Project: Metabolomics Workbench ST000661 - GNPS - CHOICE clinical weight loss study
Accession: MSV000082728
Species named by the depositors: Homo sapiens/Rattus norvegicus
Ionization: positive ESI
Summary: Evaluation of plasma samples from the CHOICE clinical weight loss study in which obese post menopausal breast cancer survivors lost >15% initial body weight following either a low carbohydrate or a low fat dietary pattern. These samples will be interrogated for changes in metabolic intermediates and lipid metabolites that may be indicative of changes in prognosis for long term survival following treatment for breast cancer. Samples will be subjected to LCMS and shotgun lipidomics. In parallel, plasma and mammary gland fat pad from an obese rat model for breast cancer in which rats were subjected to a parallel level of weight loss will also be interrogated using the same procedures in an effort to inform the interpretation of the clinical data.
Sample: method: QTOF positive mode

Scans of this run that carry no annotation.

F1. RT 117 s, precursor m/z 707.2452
mz:457.1511 int:1000
mz:707.2488 int:851
mz:513.2175 int:595
mz:427.0111 int:504
mz:324.9064 int:100
mz:217.0177 int:78
mz:232.9846 int:43
mz:445.0161 int:37
mz:217.0374 int:21

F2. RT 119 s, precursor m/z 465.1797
mz:465.1819 int:1000
mz:259.0143 int:390
mz:213.0547 int:219
mz:409.1169 int:149
mz:433.1479 int:144
mz:195.0422 int:129
mz:447.1662 int:68
mz:224.1667 int:62
mz:223.1697 int:62
mz:165.0318 int:59
mz:147.0188 int:59
mz:112.9987 int:49
mz:447.3452 int:49
mz:387.1985 int:45
mz:117.0095 int:45
mz:283.1075 int:39
mz:377.0835 int:36
mz:448.3685 int:29
mz:187.1493 int:28
mz:228.9987 int:28
mz:205.1619 int:20
mz:181.0282 int:19

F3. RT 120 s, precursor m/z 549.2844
mz:59.0640 int:1000
mz:490.2391 int:360
mz:184.0732 int:299
mz:531.3638 int:218
mz:435.1736 int:184
mz:493.2816 int:169
mz:489.2366 int:151
mz:104.1072 int:142
mz:530.3633 int:91
mz:185.0757 int:89
mz:434.2004 int:88
mz:195.0336 int:70
mz:229.0004 int:66
mz:547.5505 int:64
mz:86.0991 int:55
mz:497.2544 int:53
mz:493.2161 int:50
mz:105.1116 int:47
mz:489.0721 int:41
mz:547.6329 int:37

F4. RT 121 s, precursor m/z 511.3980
mz:184.0740 int:1000
mz:493.3499 int:469
mz:185.0766 int:292
mz:104.1085 int:245
mz:125.0010 int:68
mz:105.1121 int:66
mz:328.2939 int:60
mz:86.0987 int:44
mz:509.7429 int:38
mz:434.2749 int:27
mz:258.1106 int:25
mz:166.0625 int:22

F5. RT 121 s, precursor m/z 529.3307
mz:529.3293 int:1000
mz:492.3433 int:189
mz:499.7957 int:102
mz:104.1080 int:97
mz:445.1948 int:97
mz:492.2751 int:87
mz:162.9443 int:78
mz:240.1045 int:39
mz:445.2147 int:38
mz:444.3244 int:38
mz:492.3702 int:34
mz:316.9480 int:27
mz:260.9275 int:25
mz:86.0984 int:21
mz:327.3141 int:18
mz:490.7908 int:11
mz:433.2635 int:11
mz:327.2899 int:9
mz:234.9013 int:8
mz:163.0197 int:7

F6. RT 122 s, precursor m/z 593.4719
mz:575.4698 int:1000
mz:557.4603 int:540
mz:533.3356 int:460
mz:533.3581 int:340
mz:477.2966 int:208
mz:104.1093 int:157
mz:403.3534 int:157
mz:401.3643 int:156
mz:481.3474 int:152
mz:475.3929 int:151
mz:474.2740 int:151
mz:461.3578 int:112
mz:305.2425 int:91
mz:279.2366 int:87
mz:266.0589 int:85
mz:576.4729 int:83
mz:195.0478 int:73
mz:81.0737 int:62
mz:534.2800 int:40
mz:195.0336 int:36
mz:186.0812 int:24

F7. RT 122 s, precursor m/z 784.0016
mz:784.0068 int:1000
mz:529.3303 int:109
mz:510.3510 int:30
mz:104.1097 int:17
mz:499.7801 int:16
mz:492.3458 int:13
mz:781.5073 int:12
mz:781.5839 int:8
mz:184.0723 int:8

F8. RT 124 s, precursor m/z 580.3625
mz:580.3597 int:1000
mz:184.0735 int:366
mz:522.3537 int:70
mz:465.1805 int:47
mz:59.0637 int:31
mz:124.9998 int:15
mz:259.0102 int:14
mz:355.2176 int:13
mz:213.0535 int:12
mz:521.2469 int:10
mz:104.1083 int:10
mz:356.2161 int:8
mz:578.5402 int:8
mz:166.0599 int:8

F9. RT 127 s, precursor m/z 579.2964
mz:579.2960 int:1000
mz:59.0638 int:178
mz:355.2133 int:175
mz:385.2175 int:103
mz:414.9890 int:77
mz:213.0545 int:62
mz:273.0903 int:56
mz:433.1959 int:53
mz:285.1295 int:43
mz:518.9735 int:38
mz:513.3651 int:38
mz:299.1531 int:36
mz:377.0920 int:33
mz:195.0329 int:24
mz:436.9443 int:18
mz:433.1548 int:18
mz:116.9669 int:9

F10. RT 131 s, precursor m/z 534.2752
mz:433.1537 int:1000
mz:534.2745 int:508
mz:377.0912 int:172
mz:244.9972 int:90
mz:321.0271 int:58
mz:489.2165 int:41
mz:147.0218 int:31
mz:478.2216 int:23

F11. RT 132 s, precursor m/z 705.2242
mz:705.2280 int:1000
mz:511.1993 int:965
mz:217.0179 int:351
mz:455.1348 int:235
mz:448.9908 int:68

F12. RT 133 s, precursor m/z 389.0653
mz:195.0361 int:1000
mz:116.9688 int:389
mz:371.0553 int:136
mz:134.9804 int:43
mz:389.0639 int:43
mz:114.9537 int:24

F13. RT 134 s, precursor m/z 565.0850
mz:371.0556 int:1000
mz:195.0359 int:293
mz:329.0053 int:205
mz:116.9673 int:74
mz:268.9534 int:64
mz:310.9977 int:55
mz:505.2408 int:28
mz:486.9760 int:21
mz:252.9597 int:20

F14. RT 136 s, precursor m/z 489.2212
mz:489.2182 int:1000
mz:232.9834 int:585
mz:294.9937 int:535
mz:377.0883 int:326
mz:321.0268 int:295
mz:250.9946 int:133
mz:147.0222 int:127
mz:148.8907 int:51

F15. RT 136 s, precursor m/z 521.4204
mz:521.4251 int:1000
mz:503.4053 int:529
mz:391.3676 int:267
mz:467.4010 int:219
mz:377.3484 int:196
mz:503.4243 int:151
mz:427.0219 int:139
mz:195.0369 int:94
mz:147.1188 int:41

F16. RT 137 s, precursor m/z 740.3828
mz:546.3486 int:1000
mz:487.2768 int:193
mz:662.1851 int:53
mz:146.9803 int:42
mz:184.0716 int:37

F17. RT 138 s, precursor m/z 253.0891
mz:195.0364 int:1000
mz:116.9684 int:815
mz:59.0633 int:452
mz:134.9792 int:77
mz:253.0874 int:64
mz:114.9544 int:47
mz:152.9897 int:35
mz:88.9405 int:27

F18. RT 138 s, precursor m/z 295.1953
mz:295.1954 int:1000
mz:237.0817 int:128
mz:195.0362 int:80
mz:116.9678 int:70
mz:225.1124 int:38
mz:193.1285 int:29
mz:134.9781 int:16
mz:277.2211 int:9
mz:97.9705 int:8
mz:56.9700 int:6
mz:84.0815 int:5

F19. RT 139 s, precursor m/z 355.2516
mz:295.1944 int:1000
mz:313.2009 int:161
mz:296.1990 int:55
mz:355.2477 int:52
mz:263.2430 int:42

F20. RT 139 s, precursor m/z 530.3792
mz:489.2245 int:1000
mz:232.9828 int:384
mz:530.3783 int:246
mz:471.2968 int:112
mz:507.2343 int:53
mz:148.8882 int:50
mz:487.6598 int:43
mz:489.2731 int:26
mz:250.9944 int:25
mz:427.2826 int:24

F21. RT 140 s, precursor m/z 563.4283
mz:563.4271 int:1000
mz:339.2475 int:281
mz:504.2581 int:213
mz:504.2767 int:115
mz:448.2076 int:28
mz:104.1075 int:24

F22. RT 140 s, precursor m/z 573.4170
mz:573.4162 int:1000
mz:453.1843 int:560
mz:195.0358 int:453
mz:513.3253 int:207
mz:555.4384 int:149
mz:513.2156 int:143
mz:314.9827 int:100
mz:513.1974 int:96
mz:116.9716 int:68
mz:217.0156 int:41

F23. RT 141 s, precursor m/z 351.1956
mz:310.1739 int:1000
mz:195.0332 int:305
mz:197.1256 int:245
mz:323.2271 int:188
mz:149.0217 int:181
mz:232.9787 int:133
mz:123.1330 int:116
mz:249.0896 int:110
mz:84.0834 int:32

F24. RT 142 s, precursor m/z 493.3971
mz:493.3983 int:1000
mz:476.3759 int:888
mz:457.3870 int:418
mz:458.3710 int:186
mz:433.3651 int:181
mz:279.1175 int:145
mz:440.3698 int:137
mz:238.9984 int:117
mz:251.1968 int:103
mz:475.3779 int:95
mz:195.0383 int:91
mz:67.0597 int:71
mz:160.1201 int:27

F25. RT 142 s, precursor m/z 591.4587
mz:591.4613 int:1000
mz:573.4456 int:197
mz:488.2780 int:162
mz:339.2515 int:149
mz:555.4357 int:110
mz:574.4517 int:64
mz:546.3617 int:42
mz:531.3777 int:41
mz:520.4309 int:41
mz:531.3273 int:31
mz:487.2725 int:29
mz:401.3527 int:27
mz:342.3031 int:25
mz:449.3257 int:19
mz:195.0367 int:12
mz:293.1988 int:8
mz:146.9835 int:5

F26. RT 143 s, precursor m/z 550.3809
mz:550.3853 int:1000
mz:184.0732 int:646
mz:184.0949 int:50
mz:491.3039 int:16

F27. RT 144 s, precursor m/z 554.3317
mz:554.3393 int:1000
mz:377.0909 int:274
mz:104.1086 int:212
mz:537.1946 int:112
mz:203.0077 int:103
mz:453.1913 int:103
mz:162.9539 int:31
mz:321.0272 int:22
mz:206.0539 int:17

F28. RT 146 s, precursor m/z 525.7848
mz:184.0738 int:1000
mz:507.3645 int:460
mz:185.0769 int:268
mz:104.1087 int:223
mz:125.0005 int:93
mz:86.0984 int:65
mz:105.1120 int:62
mz:342.3093 int:54
mz:523.7159 int:44
mz:166.0631 int:26
mz:448.2928 int:21
mz:258.1100 int:20

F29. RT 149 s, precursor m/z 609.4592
mz:415.2103 int:1000
mz:184.0749 int:167
mz:551.3894 int:111
mz:591.4614 int:90
mz:459.2159 int:86
mz:568.2405 int:78
mz:520.2745 int:75
mz:86.0979 int:66
mz:327.2253 int:59
mz:185.0797 int:52
mz:303.0834 int:48
mz:556.4409 int:41
mz:550.3847 int:41
mz:321.2160 int:39
mz:477.2363 int:36
mz:460.2603 int:35
mz:574.4412 int:29
mz:548.2299 int:29
mz:548.2539 int:29
mz:301.1460 int:28
mz:104.1074 int:27
mz:450.2791 int:26

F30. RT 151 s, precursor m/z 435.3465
mz:435.3495 int:1000
mz:417.3449 int:257
mz:399.3607 int:139
mz:229.0115 int:127
mz:165.0318 int:54
mz:116.9697 int:45
mz:95.0864 int:14

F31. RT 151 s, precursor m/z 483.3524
mz:342.3077 int:1000
mz:465.3194 int:274
mz:341.3058 int:215
mz:423.2047 int:73
mz:311.3216 int:50
mz:217.0642 int:32
mz:441.9903 int:30
mz:422.2686 int:29
mz:216.0564 int:21

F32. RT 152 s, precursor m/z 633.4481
mz:633.4451 int:1000
mz:219.1759 int:176
mz:631.4608 int:56
mz:299.1457 int:43
mz:355.2195 int:19
mz:335.1824 int:18
mz:523.2220 int:17
mz:203.1456 int:14
mz:353.2031 int:14
mz:59.0682 int:11
mz:195.0355 int:10
mz:349.2108 int:7

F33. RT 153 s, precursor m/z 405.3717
mz:405.3719 int:1000
mz:323.2179 int:239
mz:149.0226 int:162
mz:195.0365 int:161
mz:81.0720 int:93
mz:116.9685 int:88
mz:322.2007 int:80
mz:322.1728 int:79
mz:109.1010 int:77
mz:323.2047 int:66
mz:361.1975 int:56
mz:359.1388 int:56
mz:127.0901 int:50

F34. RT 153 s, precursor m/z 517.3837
mz:517.3863 int:1000
mz:239.1587 int:98
mz:239.1871 int:98
mz:237.1457 int:95
mz:301.2102 int:44

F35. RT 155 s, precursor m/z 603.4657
mz:603.4688 int:1000
mz:321.2090 int:562
mz:585.4868 int:444
mz:339.2273 int:197
mz:562.3896 int:145
mz:323.2725 int:82
mz:543.1776 int:71
mz:195.0416 int:21

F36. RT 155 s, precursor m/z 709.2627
mz:427.0068 int:1000
mz:709.2706 int:578
mz:398.9864 int:116
mz:445.0106 int:92
mz:324.9016 int:52
mz:232.9894 int:22

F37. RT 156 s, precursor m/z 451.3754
mz:309.2142 int:1000
mz:309.2361 int:560
mz:390.9737 int:420
mz:195.0353 int:296
mz:59.0637 int:245
mz:397.3562 int:212
mz:304.8664 int:185
mz:133.1041 int:184
mz:251.0412 int:168
mz:451.3709 int:113
mz:59.0717 int:41

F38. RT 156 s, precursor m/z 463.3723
mz:403.2123 int:1000
mz:463.3765 int:608
mz:195.0364 int:263
mz:446.0998 int:199
mz:165.0900 int:40

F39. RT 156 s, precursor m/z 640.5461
mz:584.2497 int:1000
mz:528.1912 int:204
mz:525.1777 int:197
mz:583.2496 int:179
mz:581.2427 int:176
mz:337.0237 int:130
mz:393.0865 int:111
mz:527.1835 int:101
mz:469.1181 int:60
mz:339.0264 int:53
mz:471.1209 int:44
mz:395.0920 int:42
mz:472.1258 int:40
mz:637.3038 int:38
mz:623.3186 int:28
mz:581.2698 int:28
mz:526.1766 int:28
mz:394.0989 int:27
mz:582.2341 int:25
mz:338.0244 int:23
mz:638.2972 int:21
mz:396.1022 int:21

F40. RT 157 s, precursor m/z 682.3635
mz:682.3638 int:1000
mz:637.3071 int:202
mz:581.2446 int:150
mz:525.1780 int:28
mz:680.1926 int:23
mz:659.2741 int:10

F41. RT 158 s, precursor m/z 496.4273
mz:184.0746 int:1000
mz:478.3282 int:898
mz:479.3944 int:340
mz:425.3889 int:175
mz:104.1073 int:86
mz:478.2120 int:62
mz:478.4156 int:62

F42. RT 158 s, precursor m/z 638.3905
mz:582.2470 int:1000
mz:526.1840 int:289
mz:581.2430 int:160
mz:525.1806 int:98
mz:337.0247 int:87
mz:394.0904 int:59
mz:393.0878 int:58
mz:470.1217 int:49
mz:338.0278 int:45
mz:469.1169 int:28

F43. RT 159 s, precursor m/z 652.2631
mz:582.2462 int:1000
mz:526.1863 int:659
mz:337.0264 int:641
mz:338.0280 int:280
mz:393.0853 int:230
mz:525.1747 int:225
mz:469.1207 int:137
mz:638.3080 int:135
mz:470.1276 int:126
mz:581.2496 int:109
mz:394.0889 int:87
mz:175.0133 int:72
mz:284.1144 int:61
mz:313.1220 int:48
mz:163.0187 int:46
mz:638.3555 int:46
mz:147.1168 int:44
mz:469.1538 int:39
mz:148.1250 int:33
mz:239.0432 int:28

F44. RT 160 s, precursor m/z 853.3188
mz:853.3168 int:1000
mz:659.2896 int:606
mz:217.0187 int:344
mz:793.2372 int:15

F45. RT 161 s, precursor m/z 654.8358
mz:637.3058 int:1000
mz:581.2433 int:469
mz:638.3091 int:220
mz:525.1793 int:142
mz:582.2473 int:68
mz:337.0236 int:42
mz:393.0875 int:39
mz:469.1190 int:22

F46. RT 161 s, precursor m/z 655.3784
mz:638.3092 int:1000
mz:582.2465 int:406
mz:526.1839 int:98
mz:581.2429 int:80
mz:637.3052 int:44
mz:525.1799 int:37
mz:337.0244 int:23
mz:393.0865 int:21

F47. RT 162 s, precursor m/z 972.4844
mz:637.3054 int:1000
mz:654.3314 int:300
mz:972.4832 int:223
mz:581.2415 int:141

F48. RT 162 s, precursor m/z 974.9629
mz:637.3044 int:1000
mz:974.9543 int:890
mz:659.2866 int:805
mz:581.2405 int:195
mz:654.3348 int:170
mz:638.3008 int:51
mz:966.4545 int:50
mz:639.3048 int:48
mz:525.1838 int:43

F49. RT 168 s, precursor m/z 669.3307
mz:669.3340 int:1000
mz:369.1830 int:352
mz:618.0060 int:224
mz:613.2814 int:173
mz:636.0105 int:168
mz:613.3016 int:132
mz:613.2578 int:116
mz:441.9879 int:105
mz:635.0023 int:101
mz:611.1863 int:99
mz:442.0161 int:28
mz:440.9786 int:28
mz:339.8878 int:25

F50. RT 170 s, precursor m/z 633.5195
mz:633.5168 int:1000
mz:59.0645 int:394
mz:355.2177 int:320
mz:353.1999 int:223
mz:513.3219 int:116
mz:299.1400 int:67
mz:195.0360 int:54

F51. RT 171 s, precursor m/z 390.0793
mz:195.0357 int:1000
mz:196.0391 int:936
mz:116.9683 int:647
mz:372.0573 int:429
mz:117.9712 int:158
mz:134.9783 int:87
mz:152.9901 int:42
mz:311.9962 int:31
mz:153.9942 int:24
mz:178.0302 int:20

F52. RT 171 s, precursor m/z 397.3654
mz:149.0246 int:1000
mz:277.0288 int:568
mz:293.0090 int:351
mz:281.2435 int:258
mz:109.1040 int:107
mz:150.0274 int:105
mz:380.2088 int:100

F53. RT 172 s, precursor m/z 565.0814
mz:371.0541 int:1000
mz:195.0362 int:264
mz:329.0077 int:161
mz:565.0840 int:102
mz:310.9957 int:73
mz:116.9682 int:43
mz:268.9489 int:30
mz:353.0484 int:26

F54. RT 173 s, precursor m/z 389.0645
mz:195.0361 int:1000
mz:116.9688 int:351
mz:371.0547 int:172
mz:134.9785 int:45
mz:389.0679 int:42
mz:152.9898 int:23

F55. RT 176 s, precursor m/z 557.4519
mz:557.4498 int:1000
mz:283.0558 int:122
mz:59.0623 int:37

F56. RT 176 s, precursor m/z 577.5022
mz:559.4717 int:1000
mz:541.4727 int:310
mz:559.4369 int:118
mz:523.4637 int:114
mz:463.3802 int:108
mz:517.3545 int:76
mz:421.3760 int:68
mz:391.3529 int:66
mz:523.4418 int:57

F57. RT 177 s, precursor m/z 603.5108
mz:603.5096 int:1000
mz:323.2803 int:514
mz:543.3732 int:460
mz:562.3835 int:140

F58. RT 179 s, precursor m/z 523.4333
mz:523.4326 int:1000
mz:505.4203 int:667
mz:469.3997 int:203
mz:469.4313 int:101
mz:505.2683 int:35
mz:195.0354 int:33
mz:241.2017 int:24

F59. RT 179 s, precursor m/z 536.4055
mz:536.4021 int:1000
mz:415.0269 int:114
mz:347.2967 int:52
mz:104.1152 int:43
mz:227.1963 int:42
mz:104.1212 int:14

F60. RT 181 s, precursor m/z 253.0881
mz:195.0363 int:1000
mz:116.9687 int:849
mz:59.0642 int:446
mz:253.0886 int:97
mz:134.9789 int:67
mz:88.9399 int:38
mz:114.9525 int:33
mz:152.9902 int:26
